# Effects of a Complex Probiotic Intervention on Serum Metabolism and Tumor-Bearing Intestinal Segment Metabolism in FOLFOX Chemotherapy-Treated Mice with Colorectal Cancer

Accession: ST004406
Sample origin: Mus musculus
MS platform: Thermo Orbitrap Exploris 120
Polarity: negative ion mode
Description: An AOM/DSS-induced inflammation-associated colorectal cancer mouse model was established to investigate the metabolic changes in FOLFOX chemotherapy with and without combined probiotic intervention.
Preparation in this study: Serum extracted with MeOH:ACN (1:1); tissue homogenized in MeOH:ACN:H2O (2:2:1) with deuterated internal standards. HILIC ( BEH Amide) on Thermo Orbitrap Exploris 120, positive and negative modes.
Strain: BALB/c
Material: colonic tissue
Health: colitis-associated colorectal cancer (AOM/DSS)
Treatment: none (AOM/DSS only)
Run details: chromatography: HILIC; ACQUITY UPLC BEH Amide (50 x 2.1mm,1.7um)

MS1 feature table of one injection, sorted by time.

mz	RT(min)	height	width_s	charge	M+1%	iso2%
752.003	3.34	3.9e5	4	-	-	-
586.019	3.34	3.7e5	4	-	-	-
529.121	3.34	3.4e5	3	-	-	-
274.039	3.34	2.9e5	3	-	-	-
504.016	3.34	2.8e5	4	-	-	-
834.006	3.34	2.7e5	4	-	-	-
633.487	3.34	2.4e5	4	-	-	-
645.468	3.34	2.4e5	4	-	-	-
281.107	3.34	2.4e5	7	-	-	-
563.465	3.34	2.4e5	4	-	-	-
704.081	3.34	2.4e5	3	-	-	-
750.025	3.34	2.2e5	3	-	-	-
605.455	3.34	2.2e5	5	-	-	-
635.084	3.34	2.1e5	3	-	-	-
422.013	3.34	2.1e5	4	-	-	-
299.027	3.34	2.0e5	3	-	-	-
646.457	3.34	1.9e5	4	2	39	-
691.982	3.34	1.8e5	3	-	-	-
510.483	3.34	1.8e5	5	-	-	-
775.966	3.34	1.8e5	3	-	-	-
616.447	3.34	1.5e5	4	-	-	-
522.463	3.34	1.5e5	5	-	-	-
757.480	3.34	1.5e5	4	-	-	-
185.020	3.34	1.4e5	4	-	-	-
658.438	3.34	1.3e5	5	-	-	-
247.983	3.34	1.3e5	14	-	-	-
657.448	3.34	1.3e5	5	-	-	-
670.996	3.34	1.2e5	3	-	-	-
617.435	3.34	1.1e5	5	-	-	-
270.941	3.34	1.1e5	12	-	-	-
208.985	3.34	9.5e4	7	-	-	-
773.986	3.34	8.9e4	5	-	-	-
728.042	3.35	5.8e5	4	1	23	-
562.057	3.35	5.7e5	4	-	-	-
180.990	3.35	4.8e5	6	-	-	-
592.485	3.35	3.6e5	4	-	-	-
622.496	3.35	3.3e5	5	-	-	-
551.484	3.35	3.2e5	5	2	53	-
122.022	3.35	3.0e5	9	-	-	-
634.476	3.35	2.8e5	5	-	-	-
604.466	3.35	2.8e5	4	-	-	-
810.045	3.35	2.6e5	4	-	-	-
254.006	3.35	2.6e5	5	-	-	-
663.498	3.35	2.5e5	4	2	44	-
581.494	3.35	2.3e5	4	-	-	-
593.475	3.35	2.3e5	5	2	47	-
580.505	3.35	2.1e5	5	2	37	-
299.016	3.35	2.1e5	6	-	-	-
693.962	3.35	2.0e5	3	-	-	-
284.017	3.35	1.9e5	10	-	-	-
231.027	3.35	1.9e5	7	-	-	-
285.048	3.35	1.8e5	3	-	-	-
644.060	3.35	1.8e5	4	-	-	-
916.008	3.35	1.7e5	3	-	-	-
552.473	3.35	1.7e5	5	-	-	-
716.480	3.35	1.6e5	5	-	-	-
674.489	3.35	1.6e5	5	-	-	-
892.048	3.35	1.6e5	4	-	-	-
730.021	3.35	1.5e5	3	-	-	-
699.440	3.35	1.5e5	5	-	-	-
621.506	3.35	1.5e5	4	-	-	-
832.029	3.35	1.3e5	3	-	-	-
171.027	3.35	1.2e5	8	-	-	-
857.968	3.35	1.2e5	3	-	-	-
686.469	3.35	1.2e5	4	-	-	-
575.446	3.35	1.2e5	4	-	-	-
740.441	3.35	1.1e5	3	-	-	-
539.503	3.35	1.1e5	3	-	-	-
769.461	3.35	1.1e5	4	-	-	-
812.023	3.35	9.5e4	3	-	-	-
675.978	3.35	9.4e4	5	-	-	-
798.483	3.35	9.1e4	3	-	-	-
199.000	3.35	8.6e4	6	-	-	-
633.988	3.35	8.2e4	3	-	-	-
551.030	3.36	1.0e6	14	-	-	-
633.033	3.36	7.6e5	13	1	19	-
675.478	3.36	2.9e5	4	-	-	-
687.459	3.36	1.9e5	4	2	42	-
728.460	3.36	1.9e5	4	-	-	-
704.499	3.36	1.6e5	5	2	44	-
803.958	3.36	1.3e5	9	-	-	-
745.500	3.36	1.3e5	4	-	-	-
651.517	3.36	9.5e4	4	-	-	-
622.998	3.36	9.3e4	3	-	-	-
752.422	3.36	9.1e4	5	-	-	-
516.950	3.37	8.5e5	11	-	-	-
545.971	3.37	5.3e5	10	-	-	-
586.972	3.37	5.1e5	10	2	38	-
434.947	3.37	4.7e5	14	-	-	-
536.945	3.37	3.8e5	9	-	-	-
610.933	3.37	3.8e5	7	-	-	-
606.968	3.37	3.6e5	10	-	-	-
627.973	3.37	3.5e5	11	2	43	-
569.932	3.37	3.5e5	10	-	-	-
577.947	3.37	3.0e5	9	-	-	-
428.020	3.37	2.8e5	14	-	-	-
778.990	3.37	2.7e5	12	-	-	-
216.098	3.37	2.6e5	3	-	-	-
540.911	3.37	2.5e5	11	-	-	-
868.923	3.37	2.2e5	11	-	-	-
553.985	3.37	2.2e5	9	2	47	-
926.964	3.37	2.2e5	11	-	-	-
663.915	3.37	2.1e5	8	-	-	-
671.932	3.37	1.7e5	8	-	-	-
728.878	3.37	1.6e5	10	-	-	-
548.927	3.37	1.6e5	11	-	-	-
903.003	3.37	1.4e5	10	-	-	-
675.896	3.37	1.4e5	9	-	-	-
546.472	3.37	1.4e5	11	-	-	-
745.917	3.37	1.3e5	10	-	-	-
558.452	3.37	1.2e5	10	-	-	-
525.467	3.37	1.2e5	9	-	-	-
892.884	3.37	1.1e5	10	-	-	-
607.470	3.37	1.0e5	10	-	-	-
642.910	3.37	1.0e5	9	-	-	-
827.920	3.37	9.2e4	6	-	-	-
722.458	3.37	8.9e4	4	-	-	-
471.033	3.37	8.8e4	13	-	-	-
738.997	3.38	7.0e5	12	-	-	-
591.023	3.38	5.5e5	13	1	18	-
557.951	3.38	4.8e5	11	-	-	-
565.967	3.38	4.7e5	11	-	-	-
638.945	3.38	4.6e5	13	-	-	-
704.917	3.38	4.3e5	11	1	16	-
493.992	3.38	3.9e5	13	-	-	-
668.975	3.38	2.3e5	11	-	-	-
191.067	3.38	2.3e5	3	-	-	-
647.971	3.38	2.3e5	8	-	-	-
131.034	3.38	2.1e5	5	-	-	-
510.023	3.38	1.9e5	13	-	-	-
463.968	3.38	1.1e5	10	-	-	-
757.900	3.38	1.0e5	9	-	-	-
575.493	3.38	8.5e4	9	-	-	-
220.118	3.39	6.3e5	3	-	-	-
622.914	3.39	4.3e5	11	-	-	-
504.969	3.39	4.1e5	11	-	-	-
142.995	3.39	2.5e5	11	-	-	-
429.036	3.39	2.4e5	2	-	-	-
630.929	3.39	1.9e5	10	-	-	-
347.032	3.39	1.9e5	3	-	-	-
589.928	3.39	1.9e5	11	-	-	-
552.034	3.39	1.8e5	13	-	-	-
599.957	3.39	1.6e5	11	-	-	-
744.909	3.39	1.4e5	12	-	-	-
654.093	3.39	1.3e5	3	-	-	-
131.046	3.39	1.2e5	3	-	-	-
676.962	3.39	1.0e5	12	-	-	-
517.452	3.39	9.1e4	7	-	-	-
560.906	3.39	8.6e4	6	-	-	-
724.916	3.39	8.2e4	7	-	-	-
680.956	3.40	9.5e5	12	1	18	-
129.019	3.40	8.2e5	3	-	-	-
101.980	3.40	4.2e5	18	-	-	-
85.029	3.40	3.5e5	3	-	-	-
618.949	3.40	3.2e5	9	-	-	-
786.920	3.40	3.1e5	11	-	-	-
346.018	3.40	3.0e5	16	-	-	-
692.936	3.40	2.3e5	9	-	-	-
528.930	3.40	2.3e5	11	-	-	-
884.954	3.40	1.7e5	11	1	56	-
475.948	3.40	1.5e5	10	-	-	-
512.985	3.40	1.5e5	10	-	-	-
329.987	3.40	1.5e5	15	-	-	-
495.944	3.40	1.5e5	9	-	-	-
810.882	3.40	1.2e5	11	-	-	-
641.441	3.40	1.2e5	7	-	-	-
908.914	3.40	1.1e5	10	-	-	-
653.422	3.40	1.1e5	7	-	-	-
578.449	3.40	1.1e5	7	-	-	-
700.955	3.40	1.0e5	9	-	-	-
126.905	3.40	9.0e4	18	-	-	-
369.979	3.40	8.2e4	15	-	-	-
614.984	3.41	1.1e6	13	1	32	-
696.987	3.41	6.3e5	12	1	29	-
639.953	3.41	3.9e5	11	-	-	-
524.965	3.41	3.8e5	11	-	-	-
470.031	3.41	3.6e5	14	-	-	-
844.961	3.41	3.6e5	11	-	-	-
720.949	3.41	3.4e5	13	-	-	-
821.000	3.41	3.3e5	12	1	25	-
802.951	3.41	2.8e5	11	-	-	-
316.042	3.41	2.7e5	6	-	-	-
651.935	3.41	2.7e5	10	-	-	-
658.973	3.41	2.3e5	12	-	-	-
826.911	3.41	1.6e5	11	-	-	-
733.938	3.41	1.6e5	9	-	-	-
594.988	3.41	1.6e5	9	-	-	-
709.977	3.41	1.5e5	10	-	-	-
774.939	3.41	1.5e5	6	-	-	-
715.036	3.41	1.4e5	12	-	-	-
566.468	3.41	1.3e5	11	-	-	-
822.978	3.41	1.3e5	9	-	-	-
740.974	3.41	1.1e5	12	-	-	-
688.975	3.41	1.1e5	10	-	-	-
669.477	3.41	1.0e5	9	-	-	-
494.994	3.41	1.0e5	11	-	-	-
652.436	3.41	9.1e4	7	-	-	-
750.978	3.41	8.8e4	8	-	-	-
271.021	3.41	8.0e4	6	-	-	-
598.953	3.42	1.1e6	11	-	-	-
